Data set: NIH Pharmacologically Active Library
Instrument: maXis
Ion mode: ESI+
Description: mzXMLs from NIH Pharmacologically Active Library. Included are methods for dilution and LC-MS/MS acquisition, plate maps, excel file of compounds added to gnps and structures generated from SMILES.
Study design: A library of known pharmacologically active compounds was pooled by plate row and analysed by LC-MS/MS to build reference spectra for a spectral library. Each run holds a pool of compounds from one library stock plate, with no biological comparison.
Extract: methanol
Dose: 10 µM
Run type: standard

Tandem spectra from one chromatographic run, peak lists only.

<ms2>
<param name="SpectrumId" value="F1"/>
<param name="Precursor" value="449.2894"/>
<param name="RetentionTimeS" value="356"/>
<mz_array>127.033 171.059 175.026 199.086 217.104 218.070 219.799 222.896 229.018 232.893 235.940 269.924 310.087 322.243 323.232 337.182 354.107 355.862 371.427 381.227 413.270 449.286</mz_array>
<intensity_array>146 183 135 187 194 205 146 135 161 139 179 139 168 154 205 161 135 146 139 132 165 1000</intensity_array>
</ms2>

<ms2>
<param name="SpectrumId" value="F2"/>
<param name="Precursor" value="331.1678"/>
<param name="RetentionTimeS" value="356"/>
<mz_array>46.026 91.052 101.014 103.062 105.070 110.878 121.066 121.102 127.019 132.087 140.005 147.029 150.103 187.015 189.030 194.929 203.003 218.762 219.040 220.046 240.271 243.080</mz_array>
<intensity_array>635 427 448 427 740 448 510 1000 448 531 479 427 646 875 531 708 531 698 635 458 427 490</intensity_array>
</ms2>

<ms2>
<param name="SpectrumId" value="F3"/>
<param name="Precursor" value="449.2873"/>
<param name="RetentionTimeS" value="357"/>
<mz_array>93.065 112.054 116.020 150.086 164.963 183.103 186.923 187.073 213.163 243.111 311.199 313.211 341.215 348.214 368.140 370.116 377.204 389.274 402.246 407.211 426.209 449.288</mz_array>
<intensity_array>395 349 426 256 209 233 248 318 279 295 302 318 209 341 209 372 388 271 302 248 264 1000</intensity_array>
</ms2>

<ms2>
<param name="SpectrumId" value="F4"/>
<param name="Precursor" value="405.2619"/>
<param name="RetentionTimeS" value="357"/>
<mz_array>72.886 105.071 130.891 133.061 171.059 191.934 200.935 211.001 213.143 214.910 226.938 245.204 259.956 270.847 280.877 297.024 315.246 323.215 347.246 391.177 401.097 405.259</mz_array>
<intensity_array>159 247 323 418 271 241 312 212 224 212 171 323 229 224 235 259 177 353 241 159 182 1000</intensity_array>
</ms2>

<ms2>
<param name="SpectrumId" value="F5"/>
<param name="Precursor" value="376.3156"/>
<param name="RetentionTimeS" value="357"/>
<mz_array>102.089 114.915 134.091 140.137 145.047 154.072 158.063 174.076 185.118 185.178 210.129 227.091 254.968 281.952 286.890 301.207 302.189 303.193 311.292 368.350 369.365 374.198</mz_array>
<intensity_array>772 366 366 386 396 495 406 376 436 465 436 406 515 406 416 406 376 436 1000 584 406 535</intensity_array>
</ms2>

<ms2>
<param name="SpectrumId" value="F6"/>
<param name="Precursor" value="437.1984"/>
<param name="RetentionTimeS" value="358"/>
<mz_array>102.090 111.119 117.002 141.971 161.128 190.832 206.895 226.249 227.932 279.135 280.144 282.283 283.263 297.072 300.287 324.849 340.322 340.387 341.333 366.327 372.352 435.363</mz_array>
<intensity_array>268 141 182 114 114 111 141 135 191 151 145 123 1000 114 357 129 720 163 120 129 129 132</intensity_array>
</ms2>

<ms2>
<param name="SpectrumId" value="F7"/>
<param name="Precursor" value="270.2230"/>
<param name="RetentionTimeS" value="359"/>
<mz_array>89.938 101.952 103.050 105.071 107.075 135.114 156.072 157.086 158.045 170.091 171.002 171.102 172.098 177.138 178.907 183.095 184.110 185.115 217.090 225.125 226.156 270.220</mz_array>
<intensity_array>155 260 196 173 292 219 164 201 205 192 178 1000 169 201 192 224 215 224 178 219 164 886</intensity_array>
</ms2>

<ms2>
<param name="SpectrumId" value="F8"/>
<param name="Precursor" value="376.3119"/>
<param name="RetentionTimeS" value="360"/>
<mz_array>84.910 101.014 102.088 121.098 123.117 145.042 188.073 197.077 202.107 228.211 238.033 295.934 302.187 302.213 311.293 321.093 326.333 327.340 359.216 368.355 369.354 370.357</mz_array>
<intensity_array>260 363 726 253 603 233 233 301 692 274 274 260 308 308 1000 343 301 260 336 418 267 267</intensity_array>
</ms2>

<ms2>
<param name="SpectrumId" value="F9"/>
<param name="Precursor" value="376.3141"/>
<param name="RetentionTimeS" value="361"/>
<mz_array>76.038 95.086 96.090 102.094 103.988 111.010 119.087 123.116 163.105 173.111 185.134 202.106 204.110 225.044 248.987 271.116 273.985 293.106 302.199 311.291 331.223 368.350</mz_array>
<intensity_array>331 297 297 331 324 318 297 1000 365 324 297 933 385 324 304 311 297 318 406 655 311 885</intensity_array>
</ms2>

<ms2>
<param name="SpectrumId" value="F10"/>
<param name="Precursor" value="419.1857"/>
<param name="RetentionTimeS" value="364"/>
<mz_array>144.078 145.014 165.017 189.093 202.105 240.132 250.859 259.071 268.164 269.928 275.077 278.145 281.962 284.945 294.898 318.879 320.014 336.862 341.326 345.028 377.146 419.180</mz_array>
<intensity_array>179 255 151 160 217 222 264 141 184 260 278 189 212 241 203 231 151 165 146 184 203 1000</intensity_array>
</ms2>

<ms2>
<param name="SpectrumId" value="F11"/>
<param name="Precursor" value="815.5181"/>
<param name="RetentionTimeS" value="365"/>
<mz_array>132.990 161.019 184.101 186.882 250.172 294.249 315.929 359.174 378.198 413.238 427.047 445.253 455.025 456.074 466.294 469.337 524.767 531.284 538.992 549.738 573.091 698.076</mz_array>
<intensity_array>841 603 571 905 571 587 651 603 651 1000 651 635 794 698 762 635 682 682 603 619 635 667</intensity_array>
</ms2>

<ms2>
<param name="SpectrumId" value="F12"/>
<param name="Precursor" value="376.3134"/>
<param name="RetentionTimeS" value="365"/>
<mz_array>99.045 102.089 111.050 124.075 124.964 128.103 134.121 140.139 148.073 162.077 197.088 204.956 283.073 284.196 292.980 297.889 302.192 309.124 311.285 353.815 368.356 369.359</mz_array>
<intensity_array>430 720 327 505 355 355 467 393 393 411 336 402 430 458 327 477 477 458 981 383 1000 346</intensity_array>
</ms2>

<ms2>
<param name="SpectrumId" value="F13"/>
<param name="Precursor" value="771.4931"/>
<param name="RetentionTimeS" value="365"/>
<mz_array>129.984 171.062 186.094 224.161 226.944 391.197 420.218 431.166 436.207 447.840 463.809 482.778 486.713 515.371 519.655 527.323 537.399 545.332 591.084 699.576 769.881 771.489</mz_array>
<intensity_array>101 93 101 125 128 176 93 96 107 101 96 99 120 96 93 99 112 107 99 115 96 1000</intensity_array>
</ms2>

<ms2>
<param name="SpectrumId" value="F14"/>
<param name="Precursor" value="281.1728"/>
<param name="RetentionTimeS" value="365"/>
<mz_array>122.892 141.014 141.071 156.891 163.107 183.101 195.029 197.108 208.102 222.110 227.947 231.101 254.174</mz_array>
<intensity_array>556 978 889 844 667 645 844 667 689 1000 867 1000 755</intensity_array>
</ms2>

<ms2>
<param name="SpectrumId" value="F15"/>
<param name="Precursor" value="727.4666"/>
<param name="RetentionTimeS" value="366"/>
<mz_array>111.037 199.093 201.071 234.889 259.100 303.155 314.039 338.079 359.310 360.900 377.207 394.327 456.482 469.342 470.727 476.566 497.891 510.336 562.911 579.254 656.415 727.462</mz_array>
<intensity_array>92 87 87 101 115 85 92 110 115 113 90 87 94 120 94 90 85 85 87 87 87 1000</intensity_array>
</ms2>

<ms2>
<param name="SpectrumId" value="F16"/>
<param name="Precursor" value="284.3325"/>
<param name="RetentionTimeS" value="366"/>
<mz_array>112.033 120.056 121.098 123.022 143.009 169.011 170.097 176.911 179.080 183.098 185.115 190.082 196.098 201.065 209.085 211.099 212.020 218.173 220.895 233.887 257.114 275.109</mz_array>
<intensity_array>800 564 764 800 691 654 691 691 637 782 1000 728 764 564 527 818 746 746 709 909 837 891</intensity_array>
</ms2>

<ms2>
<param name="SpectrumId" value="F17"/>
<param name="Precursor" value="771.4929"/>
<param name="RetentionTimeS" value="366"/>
<mz_array>132.983 143.028 184.171 196.996 226.947 229.105 257.130 265.084 281.147 327.927 419.207 446.085 448.720 451.359 487.800 542.055 551.302 649.421 653.012 685.379 686.356 771.484</mz_array>
<intensity_array>75 73 66 82 77 73 66 70 80 78 70 78 109 66 83 70 70 85 88 82 82 1000</intensity_array>
</ms2>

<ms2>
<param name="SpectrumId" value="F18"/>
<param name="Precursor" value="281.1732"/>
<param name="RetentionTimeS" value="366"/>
<mz_array>98.966 109.089 116.865 119.087 121.065 126.059 145.105 149.022 184.115 185.121 198.084 215.889 216.943 220.059 246.118 251.146 264.103</mz_array>
<intensity_array>649 719 526 351 807 825 737 649 790 386 754 1000 965 544 947 772 737</intensity_array>
</ms2>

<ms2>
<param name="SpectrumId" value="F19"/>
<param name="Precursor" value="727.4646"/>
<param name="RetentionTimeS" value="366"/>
<mz_array>90.962 126.059 155.064 215.085 243.118 245.126 287.146 293.113 315.179 328.926 335.041 341.193 519.056 560.133 614.208 641.348 655.347 669.431 702.036 716.939 724.607 727.457</mz_array>
<intensity_array>60 70 58 65 95 58 62 55 68 60 56 58 62 55 58 150 58 56 66 72 81 1000</intensity_array>
</ms2>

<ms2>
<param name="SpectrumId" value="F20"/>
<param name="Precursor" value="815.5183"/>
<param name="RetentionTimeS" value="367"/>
<mz_array>199.086 281.755 303.120 341.252 343.126 354.197 459.801 471.146 477.235 503.399 506.920 512.069 520.962 550.251 560.929 613.217 641.775 662.804 729.415 807.949 814.009 815.511</mz_array>
<intensity_array>361 378 235 277 386 277 252 386 361 479 294 386 294 260 361 269 252 244 344 260 277 1000</intensity_array>
</ms2>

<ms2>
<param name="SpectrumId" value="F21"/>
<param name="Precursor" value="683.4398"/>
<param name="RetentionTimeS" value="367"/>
<mz_array>139.908 173.077 182.952 186.086 200.090 218.091 243.133 244.062 273.129 290.125 331.165 360.125 360.866 398.963 597.326 598.314 625.341 625.542 635.372 679.437 680.464 683.434</mz_array>
<intensity_array>69 64 80 70 70 64 83 64 83 67 74 94 86 70 83 72 67 78 70 67 70 1000</intensity_array>
</ms2>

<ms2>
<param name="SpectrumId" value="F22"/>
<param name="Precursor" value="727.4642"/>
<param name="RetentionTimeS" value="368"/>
<mz_array>171.060 180.944 183.095 188.073 199.094 243.114 281.080 353.950 375.211 414.063 463.286 470.282 479.229 513.051 562.698 588.661 601.343 629.101 641.353 661.242 668.360 727.458</mz_array>
<intensity_array>35 45 31 32 39 54 29 29 38 29 38 42 30 33 42 29 32 34 63 35 32 1000</intensity_array>
</ms2>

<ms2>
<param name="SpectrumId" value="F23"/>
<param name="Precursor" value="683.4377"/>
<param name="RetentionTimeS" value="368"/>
<mz_array>127.034 183.095 199.092 216.094 246.098 276.107 285.059 287.145 306.139 331.172 375.184 399.058 436.809 499.290 500.822 557.268 557.309 597.329 598.322 611.347 643.026 683.431</mz_array>
<intensity_array>57 102 45 46 55 47 41 42 58 41 51 45 41 44 43 47 44 90 57 44 46 1000</intensity_array>
</ms2>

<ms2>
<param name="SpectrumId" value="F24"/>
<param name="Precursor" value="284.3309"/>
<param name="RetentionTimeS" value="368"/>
<mz_array>65.885 85.989 121.098 158.980 160.961 162.998 172.081 176.935 186.129 196.120 206.137 210.088 212.124 224.829 268.207 271.178 284.329</mz_array>
<intensity_array>80 15 101 58 150 107 101 110 144 153 123 83 71 135 107 107 1000</intensity_array>
</ms2>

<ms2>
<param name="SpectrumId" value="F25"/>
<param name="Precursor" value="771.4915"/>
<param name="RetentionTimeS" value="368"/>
<mz_array>74.893 107.965 260.261 265.966 291.231 335.136 350.186 371.147 393.985 412.243 452.087 455.135 456.380 475.203 484.117 558.095 578.372 614.440 699.823 732.391 737.074 771.490</mz_array>
<intensity_array>192 318 217 242 222 222 202 192 177 227 202 207 217 268 197 283 217 227 212 192 252 1000</intensity_array>
</ms2>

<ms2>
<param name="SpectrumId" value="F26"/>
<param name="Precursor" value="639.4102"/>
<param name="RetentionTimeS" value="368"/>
<mz_array>83.897 146.908 157.101 170.090 172.120 199.091 200.087 213.105 216.100 239.096 276.081 301.162 303.148 335.132 373.194 375.173 382.970 383.219 548.287 553.311 636.401 639.405</mz_array>
<intensity_array>80 78 69 86 68 137 68 128 85 68 102 66 80 74 71 74 68 85 77 78 66 1000</intensity_array>
</ms2>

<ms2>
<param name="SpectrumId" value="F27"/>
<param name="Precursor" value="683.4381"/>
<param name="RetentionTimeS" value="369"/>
<mz_array>127.037 199.090 200.104 215.097 244.127 256.875 271.149 279.025 287.142 301.055 349.166 406.167 419.212 435.220 468.053 470.744 537.902 557.298 583.337 597.314 598.333 683.431</mz_array>
<intensity_array>27 25 79 25 31 28 38 28 28 28 26 43 48 57 28 26 33 31 25 43 65 1000</intensity_array>
</ms2>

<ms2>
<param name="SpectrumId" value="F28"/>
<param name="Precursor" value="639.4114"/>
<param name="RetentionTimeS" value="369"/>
<mz_array>133.102 142.066 155.064 156.074 158.055 170.090 171.059 185.018 199.081 211.035 267.051 301.138 303.145 319.049 333.036 361.192 362.188 375.203 456.784 553.294 554.297 639.406</mz_array>
<intensity_array>41 45 82 38 38 40 41 40 48 40 40 84 39 48 44 103 47 72 40 148 81 1000</intensity_array>
</ms2>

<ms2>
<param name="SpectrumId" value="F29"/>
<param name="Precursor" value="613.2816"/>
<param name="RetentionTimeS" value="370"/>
<mz_array>120.023 138.127 144.989 159.103 173.974 246.181 272.192 279.053 285.112 301.143 304.049 308.711 319.900 335.122 336.129 336.230 338.097 339.185 419.235 497.797 593.064 611.341</mz_array>
<intensity_array>195 203 174 186 186 225 233 165 178 381 169 229 169 1000 313 174 313 165 165 203 178 246</intensity_array>
</ms2>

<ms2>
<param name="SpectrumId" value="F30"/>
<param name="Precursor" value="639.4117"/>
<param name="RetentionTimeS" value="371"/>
<mz_array>127.037 155.063 156.072 199.089 214.114 215.103 235.067 243.136 246.106 271.156 274.139 287.161 297.064 301.142 302.131 359.197 361.187 362.198 375.192 442.481 553.297 639.404</mz_array>
<intensity_array>47 42 40 35 53 35 31 31 30 47 32 36 46 65 45 39 112 47 37 32 64 1000</intensity_array>
</ms2>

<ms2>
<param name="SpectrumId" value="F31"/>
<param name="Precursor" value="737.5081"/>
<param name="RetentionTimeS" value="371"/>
<mz_array>175.041 234.289 241.825 257.018 265.878 288.855 301.139 311.915 322.979 339.159 371.140 375.246 393.819 420.034 460.719 530.945 562.712 581.325 603.815 625.104 733.987 737.500</mz_array>
<intensity_array>112 87 96 96 89 89 101 98 87 98 101 101 91 101 98 96 87 91 105 89 152 1000</intensity_array>
</ms2>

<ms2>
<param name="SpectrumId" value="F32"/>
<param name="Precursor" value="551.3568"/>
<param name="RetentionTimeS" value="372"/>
<mz_array>117.957 127.042 135.970 155.062 188.060 204.939 220.984 243.108 256.965 301.142 303.137 326.977 350.201 351.834 408.884 425.211 451.491 465.241 483.422 496.764 503.592 551.354</mz_array>
<intensity_array>41 41 40 85 41 41 47 41 41 79 47 41 45 57 47 46 44 111 43 42 45 1000</intensity_array>
</ms2>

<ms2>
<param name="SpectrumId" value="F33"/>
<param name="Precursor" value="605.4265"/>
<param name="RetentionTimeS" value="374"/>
<mz_array>136.925 175.951 194.027 219.106 238.226 243.207 245.083 251.080 286.216 333.059 355.829 379.980 411.940 431.187 437.230 437.254 444.187 455.118 583.482 591.486 603.840 605.422</mz_array>
<intensity_array>36 32 32 34 28 37 27 32 27 27 27 33 29 27 44 44 29 30 29 29 28 1000</intensity_array>
</ms2>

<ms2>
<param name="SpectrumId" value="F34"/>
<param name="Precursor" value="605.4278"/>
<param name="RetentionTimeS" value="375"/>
<mz_array>111.043 148.934 163.876 201.017 254.780 302.185 307.226 363.768 370.047 383.659 393.041 397.247 400.897 438.251 443.503 448.901 519.831 528.517 549.962 561.811 594.927 605.420</mz_array>
<intensity_array>33 27 30 39 29 31 35 27 31 33 32 29 29 33 32 29 32 42 30 40 27 1000</intensity_array>
</ms2>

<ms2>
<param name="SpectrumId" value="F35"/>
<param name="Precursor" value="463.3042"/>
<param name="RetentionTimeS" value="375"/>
<mz_array>119.087 145.085 185.121 199.097 215.083 233.105 233.948 247.917 251.127 252.909 281.070 290.681 304.261 310.820 337.154 359.246 377.196 391.213 405.774 427.763 461.368 463.300</mz_array>
<intensity_array>116 116 96 118 121 94 109 114 83 103 87 80 100 116 89 116 80 87 112 100 91 1000</intensity_array>
</ms2>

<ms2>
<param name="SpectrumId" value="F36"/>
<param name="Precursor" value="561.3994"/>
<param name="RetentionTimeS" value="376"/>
<mz_array>135.884 205.190 207.176 270.183 295.098 301.144 321.069 326.081 393.211 419.170 425.026 454.273 463.153 472.780 482.673 493.747 495.198 499.210 514.305 520.835 549.547 561.396</mz_array>
<intensity_array>34 30 35 36 37 31 51 55 98 31 35 36 39 31 33 33 45 30 35 32 35 1000</intensity_array>
</ms2>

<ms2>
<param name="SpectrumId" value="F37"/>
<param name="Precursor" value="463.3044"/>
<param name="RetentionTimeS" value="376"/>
<mz_array>96.901 111.039 147.846 155.069 156.077 156.963 185.072 199.089 209.002 215.090 238.011 248.118 276.124 292.180 315.185 326.156 331.172 337.155 377.192 386.339 440.745 463.300</mz_array>
<intensity_array>47 105 55 52 46 51 52 84 66 47 52 55 50 66 47 51 49 81 95 47 53 1000</intensity_array>
</ms2>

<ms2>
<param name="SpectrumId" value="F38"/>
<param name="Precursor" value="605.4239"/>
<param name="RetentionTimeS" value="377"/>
<mz_array>109.101 149.020 249.062 262.082 263.094 301.151 312.165 313.207 315.192 316.191 318.854 333.036 366.819 372.283 375.092 377.838 400.973 421.468 437.238 470.766 596.171 605.418</mz_array>
<intensity_array>121 165 127 179 153 156 139 121 688 266 145 156 118 121 118 121 127 121 101 107 113 1000</intensity_array>
</ms2>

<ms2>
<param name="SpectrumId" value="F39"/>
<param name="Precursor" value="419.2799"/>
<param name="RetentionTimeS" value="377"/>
<mz_array>58.960 101.948 103.054 112.048 113.007 135.925 142.057 144.037 186.910 199.100 200.107 285.102 296.092 307.164 315.070 333.166 333.178 335.394 358.213 380.023 389.196 395.171</mz_array>
<intensity_array>578 719 656 640 703 703 844 578 672 828 797 813 719 640 719 625 1000 640 594 672 922 640</intensity_array>
</ms2>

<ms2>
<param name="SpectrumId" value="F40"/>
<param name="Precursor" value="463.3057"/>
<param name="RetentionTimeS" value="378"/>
<mz_array>111.042 185.069 186.089 189.027 201.068 203.116 241.092 250.862 264.870 279.118 314.783 315.766 315.992 341.248 342.183 365.893 377.193 389.145 392.127 418.246 433.807 463.300</mz_array>
<intensity_array>108 122 91 134 96 105 96 91 117 93 98 110 96 100 124 105 108 103 105 98 100 1000</intensity_array>
</ms2>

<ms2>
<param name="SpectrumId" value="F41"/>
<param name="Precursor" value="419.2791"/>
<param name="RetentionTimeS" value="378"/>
<mz_array>94.062 127.042 149.022 181.081 205.084 218.129 222.953 259.202 279.191 292.111 293.131 305.192 319.170 320.199 333.172 333.251 334.180 341.270 348.177 353.318 377.153 419.275</mz_array>
<intensity_array>82 102 72 76 72 72 84 88 116 86 168 82 80 74 80 80 80 76 114 114 88 1000</intensity_array>
</ms2>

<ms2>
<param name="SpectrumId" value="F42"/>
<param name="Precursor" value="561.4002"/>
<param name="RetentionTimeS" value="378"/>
<mz_array>129.051 135.983 231.822 233.221 234.862 250.178 265.158 295.199 312.028 315.198 330.206 333.843 355.209 367.052 370.856 413.201 454.906 471.150 478.053 520.004 559.527 561.397</mz_array>
<intensity_array>142 135 117 146 121 103 103 121 142 142 128 132 128 149 125 146 114 121 107 192 128 1000</intensity_array>
</ms2>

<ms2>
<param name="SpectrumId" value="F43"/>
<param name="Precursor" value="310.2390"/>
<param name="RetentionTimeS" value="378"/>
<mz_array>105.089 107.049 121.063 139.107 145.011 150.054 159.075 161.123 162.942 169.040 193.927 198.129 208.030 210.010 211.131 221.111 250.002 265.145 268.116 274.077 279.098 290.139</mz_array>
<intensity_array>414 1000 374 525 273 535 475 444 131 364 414 444 364 192 455 344 525 525 151 354 364 323</intensity_array>
</ms2>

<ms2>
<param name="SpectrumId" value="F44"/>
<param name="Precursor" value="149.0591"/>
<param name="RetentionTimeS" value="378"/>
<mz_array>76.083 81.059 103.052 106.064 121.089 123.967 133.076 133.962 134.941</mz_array>
<intensity_array>104 302 354 625 1000 448 448 385 448</intensity_array>
</ms2>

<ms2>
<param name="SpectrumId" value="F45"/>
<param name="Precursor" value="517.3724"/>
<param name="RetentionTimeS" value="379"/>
<mz_array>133.070 172.138 182.896 214.117 229.054 236.123 260.984 285.193 286.243 299.940 316.810 343.141 347.164 384.342 405.165 409.238 410.196 442.808 461.385 472.979 515.606 517.369</mz_array>
<intensity_array>74 102 81 93 65 90 74 61 36 45 70 102 74 52 70 93 68 50 106 90 34 1000</intensity_array>
</ms2>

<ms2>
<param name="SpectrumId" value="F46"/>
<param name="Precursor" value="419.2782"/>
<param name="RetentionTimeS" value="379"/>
<mz_array>126.059 159.118 169.084 171.056 175.036 179.099 186.135 225.140 235.919 288.159 292.956 294.156 301.151 304.320 319.181 320.986 326.894 335.168 353.418 403.248 417.281 419.278</mz_array>
<intensity_array>178 159 185 193 159 285 137 156 189 148 144 196 148 159 156 144 144 148 174 144 163 1000</intensity_array>
</ms2>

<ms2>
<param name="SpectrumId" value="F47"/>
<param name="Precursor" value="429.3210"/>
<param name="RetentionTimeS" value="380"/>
<mz_array>54.952 131.961 144.982 145.048 150.078 190.156 202.106 216.146 228.187 255.935 261.132 263.069 311.296 326.923 343.281 361.324 368.341 389.384 392.825 403.996 419.235 429.317</mz_array>
<intensity_array>56 56 54 62 56 53 147 63 53 64 85 56 86 54 53 71 54 56 54 56 62 1000</intensity_array>
</ms2>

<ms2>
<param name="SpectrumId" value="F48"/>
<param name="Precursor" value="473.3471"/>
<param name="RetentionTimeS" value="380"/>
<mz_array>177.138 196.176 216.873 226.022 242.906 284.048 286.118 286.957 292.925 294.829 296.160 305.161 305.986 313.372 318.975 341.057 341.208 346.197 412.882 469.536 471.232 473.343</mz_array>
<intensity_array>107 123 88 91 150 131 123 123 91 118 94 128 91 110 107 104 102 94 104 110 102 1000</intensity_array>
</ms2>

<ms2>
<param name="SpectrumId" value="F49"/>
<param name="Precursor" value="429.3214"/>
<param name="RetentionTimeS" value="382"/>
<mz_array>83.063 89.055 102.093 139.845 144.097 154.092 156.951 182.990 187.092 204.119 204.862 239.950 261.125 311.302 313.210 339.218 340.186 341.200 341.248 349.999 393.195 429.315</mz_array>
<intensity_array>98 103 98 142 98 93 125 103 142 123 152 128 184 135 96 96 115 120 103 93 172 1000</intensity_array>
</ms2>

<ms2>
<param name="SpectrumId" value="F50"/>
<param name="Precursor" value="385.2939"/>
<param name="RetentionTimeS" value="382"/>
<mz_array>128.094 145.052 147.116 158.950 162.904 171.106 172.104 179.125 200.191 240.132 267.158 284.961 311.298 313.288 320.295 327.218 337.190 345.238 355.228 361.108 368.353 385.292</mz_array>
<intensity_array>134 123 138 156 138 134 116 188 159 130 149 120 127 120 123 141 127 130 120 163 127 1000</intensity_array>
</ms2>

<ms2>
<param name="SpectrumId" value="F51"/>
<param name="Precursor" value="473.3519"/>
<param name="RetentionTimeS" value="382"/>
<mz_array>123.960 135.103 171.116 185.026 200.121 228.121 235.170 267.113 289.126 309.001 319.359 330.249 340.851 344.879 349.292 369.186 374.367 384.354 425.830 436.248 452.413 473.357</mz_array>
<intensity_array>569 597 708 500 514 625 542 514 653 625 750 694 556 875 681 528 1000 528 486 611 778 569</intensity_array>
</ms2>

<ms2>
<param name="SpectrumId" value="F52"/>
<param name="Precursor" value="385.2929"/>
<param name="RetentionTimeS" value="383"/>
<mz_array>147.989 158.922 159.998 161.128 172.125 197.192 214.091 219.023 221.182 239.066 266.242 267.145 281.154 293.116 296.136 314.201 324.010 342.164 342.242 369.290 370.128 385.291</mz_array>
<intensity_array>130 166 119 112 144 130 166 141 159 141 123 126 137 134 191 123 116 141 162 141 152 1000</intensity_array>
</ms2>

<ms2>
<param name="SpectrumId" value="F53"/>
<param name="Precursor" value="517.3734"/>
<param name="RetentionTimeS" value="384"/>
<mz_array>90.078 107.081 136.918 171.098 177.115 199.136 200.989 214.980 247.125 256.021 314.113 342.164 343.229 348.905 350.975 356.798 364.224 364.661 394.744 412.966 427.853 517.369</mz_array>
<intensity_array>91 83 95 81 122 95 95 97 87 93 89 93 83 91 81 91 83 101 120 93 93 1000</intensity_array>
</ms2>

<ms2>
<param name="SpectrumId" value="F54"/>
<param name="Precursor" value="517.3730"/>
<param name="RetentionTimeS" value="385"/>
<mz_array>146.986 154.072 219.274 230.131 231.937 240.147 255.111 285.163 299.193 301.200 312.285 313.295 327.099 329.302 372.041 388.827 398.216 422.780 442.825 509.891 514.599 515.367</mz_array>
<intensity_array>586 759 1000 776 724 603 896 586 500 724 569 810 689 535 621 655 810 586 535 552 638 810</intensity_array>
</ms2>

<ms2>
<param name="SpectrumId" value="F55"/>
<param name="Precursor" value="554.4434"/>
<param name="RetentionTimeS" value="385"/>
<mz_array>69.913 102.091 115.037 123.115 128.102 152.945 166.023 198.104 198.132 227.782 233.759 242.141 283.260 284.266 340.322 341.323 366.334 429.247 464.272 469.445 487.377 554.436</mz_array>
<intensity_array>78 81 126 153 76 90 79 93 74 70 68 78 406 68 1000 264 123 90 71 78 76 115</intensity_array>
</ms2>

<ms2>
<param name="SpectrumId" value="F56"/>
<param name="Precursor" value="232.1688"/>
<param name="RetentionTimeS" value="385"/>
<mz_array>61.006 105.067 107.080 120.088 124.164 128.055 130.066 133.056 143.067 145.059 147.116 148.086 158.070 175.094 188.114 190.885 201.107 202.136 203.122 216.139 217.144 218.155</mz_array>
<intensity_array>579 723 482 579 494 470 458 494 494 518 566 566 518 470 711 482 518 518 554 1000 831 579</intensity_array>
</ms2>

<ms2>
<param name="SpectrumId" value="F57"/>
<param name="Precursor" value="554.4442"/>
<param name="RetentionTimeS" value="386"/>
<mz_array>54.044 102.088 115.038 123.077 123.111 124.120 128.105 133.052 137.978 222.959 283.259 284.269 296.963 299.806 300.292 328.826 330.948 340.319 341.315 366.334 511.794 554.441</mz_array>
<intensity_array>83 89 193 85 98 98 106 94 85 91 341 137 110 104 89 104 108 1000 439 98 135 89</intensity_array>
</ms2>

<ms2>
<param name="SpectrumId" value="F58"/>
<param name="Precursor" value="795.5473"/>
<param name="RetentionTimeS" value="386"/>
<mz_array>123.115 155.052 256.081 257.175 279.075 297.230 334.841 336.153 359.322 361.173 373.194 412.239 452.921 455.369 467.425 482.481 577.206 644.860 686.628 703.926 757.418 795.542</mz_array>
<intensity_array>98 122 96 108 101 98 82 94 101 98 105 94 80 84 115 84 94 89 91 89 87 1000</intensity_array>
</ms2>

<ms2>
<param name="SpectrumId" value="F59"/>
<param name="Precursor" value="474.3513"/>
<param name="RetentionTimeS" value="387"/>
<mz_array>82.936 121.100 138.849 142.080 157.893 191.135 199.041 228.130 241.080 249.820 261.042 298.223 303.984 323.219 335.201 343.809 350.789 361.161 372.172 401.288 462.721 474.347</mz_array>
<intensity_array>416 436 357 485 505 327 376 386 436 317 327 317 317 357 475 396 327 386 366 357 307 1000</intensity_array>
</ms2>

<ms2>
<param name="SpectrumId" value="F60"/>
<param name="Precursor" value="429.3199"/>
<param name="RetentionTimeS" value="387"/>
<mz_array>98.972 99.043 101.970 109.006 131.000 170.950 181.011 202.048 202.142 211.105 221.807 227.121 234.883 248.049 251.111 311.295 316.196 380.963 381.242 389.188 404.220 429.317</mz_array>
<intensity_array>83 100 106 73 89 85 81 112 85 106 116 77 114 85 110 81 100 112 77 77 91 1000</intensity_array>
</ms2>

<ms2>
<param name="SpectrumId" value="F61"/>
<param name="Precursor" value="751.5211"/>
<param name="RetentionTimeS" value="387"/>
<mz_array>112.990 135.001 219.873 247.169 311.304 317.048 349.248 368.021 375.038 377.173 402.889 433.969 435.201 479.190 494.720 527.484 680.010 681.744 696.867 706.764 746.654 751.518</mz_array>
<intensity_array>62 43 43 50 57 48 53 53 48 53 55 44 52 51 48 43 43 50 46 46 42 1000</intensity_array>
</ms2>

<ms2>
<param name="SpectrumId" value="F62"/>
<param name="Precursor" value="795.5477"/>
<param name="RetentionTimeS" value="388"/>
<mz_array>233.148 239.232 333.200 366.286 377.180 394.143 426.945 447.722 451.852 458.411 467.373 478.811 521.162 527.708 542.051 583.088 588.691 616.263 641.679 668.181 727.971 795.544</mz_array>
<intensity_array>195 191 177 149 186 144 163 140 195 144 144 186 158 163 144 186 214 181 149 233 181 1000</intensity_array>
</ms2>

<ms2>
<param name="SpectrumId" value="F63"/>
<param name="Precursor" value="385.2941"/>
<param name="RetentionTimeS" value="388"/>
<mz_array>108.085 109.097 114.082 157.975 200.090 214.097 225.053 233.069 237.165 239.155 251.067 255.130 264.880 270.032 274.047 294.146 298.133 306.766 311.118 347.157 363.233 367.288</mz_array>
<intensity_array>632 859 684 719 842 684 754 737 1000 614 701 1000 579 754 667 684 772 754 825 561 737 701</intensity_array>
</ms2>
